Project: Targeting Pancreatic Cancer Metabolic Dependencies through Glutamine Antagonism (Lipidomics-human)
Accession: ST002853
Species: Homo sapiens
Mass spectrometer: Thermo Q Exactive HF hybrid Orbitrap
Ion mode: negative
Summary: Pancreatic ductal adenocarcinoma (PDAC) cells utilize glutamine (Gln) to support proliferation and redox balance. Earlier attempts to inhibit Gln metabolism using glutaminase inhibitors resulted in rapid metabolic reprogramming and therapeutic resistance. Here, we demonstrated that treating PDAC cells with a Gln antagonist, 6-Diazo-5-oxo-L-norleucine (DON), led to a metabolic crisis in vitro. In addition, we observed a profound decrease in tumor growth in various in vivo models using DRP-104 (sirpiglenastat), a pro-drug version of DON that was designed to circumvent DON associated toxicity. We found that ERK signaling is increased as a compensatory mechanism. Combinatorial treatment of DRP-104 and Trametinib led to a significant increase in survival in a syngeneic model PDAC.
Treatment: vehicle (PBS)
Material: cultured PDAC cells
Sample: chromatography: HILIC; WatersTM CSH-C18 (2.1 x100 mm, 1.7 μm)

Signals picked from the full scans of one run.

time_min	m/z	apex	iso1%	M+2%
9.99	77.778	2.5e4	-	-
9.99	485.960	2.0e4	-	-
9.99	320.091	2.0e4	-	-
10.01	85.028	5.7e4	-	-
10.01	77.767	5.4e4	-	-
10.01	121.536	3.3e4	-	-
10.01	255.821	3.2e4	-	-
10.01	257.818	2.7e4	-	-
10.01	180.957	2.2e4	-	-
10.01	91.005	2.2e4	-	-
10.01	216.035	1.9e4	-	-
10.04	77.744	5.0e4	-	-
10.06	152.865	5.0e4	-	-
10.06	150.869	2.6e4	-	-
10.06	91.036	2.2e4	-	-
10.08	112.984	4.6e4	-	-
10.08	164.071	2.9e4	-	-
10.08	174.908	2.9e4	-	-
10.08	201.801	2.4e4	-	-
10.08	138.858	2.0e4	-	-
10.10	217.029	1.0e5	-	-
10.10	121.493	9.0e4	-	-
10.10	121.473	8.8e4	-	-
10.10	77.778	7.2e4	-	-
10.10	121.538	5.6e4	-	-
10.10	77.722	3.6e4	-	-
10.10	115.002	3.3e4	-	-
10.10	121.427	3.0e4	-	-
10.10	121.504	2.9e4	-	-
10.10	85.998	2.3e4	-	-
10.10	191.107	2.3e4	-	-
10.10	93.017	2.2e4	-	-
10.10	77.761	2.0e4	-	-
10.13	77.733	5.6e4	-	-
10.13	220.775	5.2e4	-	-
10.13	173.788	3.3e4	-	-
10.13	114.935	3.2e4	-	-
10.13	77.772	3.0e4	-	-
10.13	121.524	2.5e4	-	-
10.13	182.904	2.1e4	-	-
10.15	199.804	1.1e5	-	-
10.15	118.917	1.1e5	-	-
10.15	77.766	9.3e4	-	-
10.15	77.743	8.9e4	-	-
10.15	137.890	8.1e4	-	-
10.15	121.449	7.3e4	-	-
10.15	160.841	6.7e4	-	-
10.15	121.537	6.5e4	-	-
10.15	78.918	6.4e4	-	-
10.15	77.777	5.1e4	-	-
10.15	178.825	4.7e4	-	-
10.15	77.772	4.2e4	-	-
10.15	121.491	4.1e4	-	-
10.15	77.761	3.4e4	-	-
10.15	77.732	3.3e4	-	-
10.15	121.513	3.3e4	-	-
10.15	77.776	3.2e4	-	-
10.15	154.868	3.2e4	-	-
10.15	77.755	3.1e4	-	-
10.15	121.526	2.7e4	-	-
10.17	110.933	4.2e4	-	-
10.17	486.151	4.0e4	-	-
10.17	485.796	3.9e4	-	-
10.17	283.029	3.6e4	-	-
10.17	157.122	3.4e4	-	-
10.17	184.893	3.4e4	-	-
10.17	166.927	3.2e4	-	-
10.17	170.912	2.9e4	-	-
10.17	165.039	2.7e4	-	-
10.17	170.804	2.6e4	-	-
10.17	215.988	2.3e4	-	-
10.17	86.962	2.1e4	-	-
10.19	80.916	8.1e4	-	-
10.19	77.778	8.0e4	-	-
10.19	77.756	3.4e4	-	-
10.19	121.428	3.3e4	-	-
10.19	107.035	2.8e4	-	-
10.19	135.863	2.5e4	-	-
10.19	168.915	2.4e4	-	-
10.19	168.756	2.0e4	-	-
10.19	92.943	1.9e4	-	-
10.22	336.896	1.0e5	25	-
10.22	276.931	9.8e4	-	-
10.22	178.873	9.4e4	-	-
10.22	288.908	9.4e4	-	-
10.22	148.862	8.3e4	-	-
10.22	329.921	8.2e4	-	-
10.22	313.907	8.0e4	-	-
10.22	259.920	7.0e4	-	-
10.22	259.058	7.0e4	-	-
10.22	209.933	6.9e4	-	-
10.22	204.824	6.4e4	-	-
10.22	290.087	5.7e4	-	-
10.22	121.538	5.6e4	-	-
10.22	132.913	4.8e4	-	-
10.22	256.766	4.6e4	-	-
10.22	161.841	4.5e4	-	-
10.22	74.961	4.0e4	-	-
10.22	260.917	3.6e4	-	-
10.22	172.292	3.3e4	-	-
